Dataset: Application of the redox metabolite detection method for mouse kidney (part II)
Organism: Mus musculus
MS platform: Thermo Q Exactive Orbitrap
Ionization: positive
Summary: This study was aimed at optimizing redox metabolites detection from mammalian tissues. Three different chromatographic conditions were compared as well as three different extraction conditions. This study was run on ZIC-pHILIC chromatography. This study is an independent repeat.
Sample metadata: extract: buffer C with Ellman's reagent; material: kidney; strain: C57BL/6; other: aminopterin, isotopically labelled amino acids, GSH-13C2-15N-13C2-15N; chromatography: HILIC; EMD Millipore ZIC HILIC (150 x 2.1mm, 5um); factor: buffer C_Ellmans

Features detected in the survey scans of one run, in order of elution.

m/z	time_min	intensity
465.051	11.35	6.3e4
384.093	11.35	6.2e4
115.123	11.35	5.5e4
172.097	11.35	5.2e4
104.111	11.39	5.8e5
315.058	11.39	1.7e5
104.113	11.39	1.4e5
370.074	11.39	1.3e5
249.144	11.39	1.3e5
495.060	11.39	1.1e5
321.067	11.39	9.8e4
147.113	11.39	8.4e4
104.117	11.39	8.3e4
416.203	11.39	7.6e4
166.107	11.39	5.0e4
485.141	11.42	6.4e5
145.097	11.42	4.2e5
104.112	11.42	1.9e5
321.051	11.42	1.7e5
104.079	11.42	1.1e5
322.047	11.42	9.0e4
177.958	11.42	7.9e4
378.998	11.42	7.4e4
529.105	11.42	7.2e4
182.085	11.42	6.9e4
89.060	11.42	6.1e4
122.071	11.42	5.4e4
221.154	11.42	5.1e4
233.124	11.46	4.8e5
287.038	11.46	3.4e5
507.124	11.46	2.9e5
146.165	11.46	2.7e5
128.071	11.46	2.5e5
634.112	11.46	2.5e5
263.087	11.46	2.3e5
385.015	11.46	2.2e5
281.030	11.46	1.8e5
89.107	11.46	1.2e5
297.123	11.46	1.2e5
232.043	11.46	1.1e5
343.033	11.46	1.1e5
306.093	11.46	9.3e4
306.070	11.46	8.4e4
244.071	11.46	7.6e4
123.117	11.46	6.5e4
287.221	11.46	6.4e4
617.181	11.46	6.0e4
139.050	11.46	5.2e4
178.036	11.46	5.1e4
192.050	11.50	5.1e5
332.109	11.50	1.8e5
250.051	11.50	6.8e4
309.020	11.50	6.4e4
301.150	11.50	5.6e4
165.088	11.50	5.4e4
195.968	11.50	5.3e4
244.191	11.50	4.7e4
746.302	11.51	1.2e5
292.114	11.53	4.9e5
333.084	11.53	2.6e5
405.127	11.53	1.4e5
307.161	11.53	8.4e4
355.066	11.53	7.9e4
214.032	11.53	7.8e4
214.180	11.53	7.7e4
182.102	11.53	7.4e4
407.269	11.53	6.6e4
234.185	11.53	6.3e4
372.101	11.53	5.2e4
416.373	11.53	4.9e4
262.139	11.57	5.0e5
191.103	11.57	4.4e5
265.112	11.57	3.8e5
287.135	11.57	2.5e5
213.085	11.57	9.5e4
314.095	11.57	8.0e4
464.374	11.57	7.7e4
403.233	11.57	7.0e4
377.001	11.57	6.7e4
406.997	11.57	6.3e4
355.259	11.57	5.5e4
421.322	11.57	5.0e4
188.129	11.57	4.9e4
290.146	11.60	2.7e5
355.019	11.60	2.3e5
269.116	11.60	6.5e4
300.892	11.60	6.0e4
255.009	11.60	5.9e4
364.098	11.60	4.8e4
262.907	11.64	8.6e4
177.149	11.64	5.3e4
323.145	11.68	4.0e5
156.948	11.68	1.6e5
247.140	11.68	1.5e5
195.025	11.68	1.1e5
168.990	11.68	6.5e4
134.966	11.68	5.9e4
132.102	11.71	2.0e5
304.161	11.71	2.0e5
366.067	11.71	1.1e5
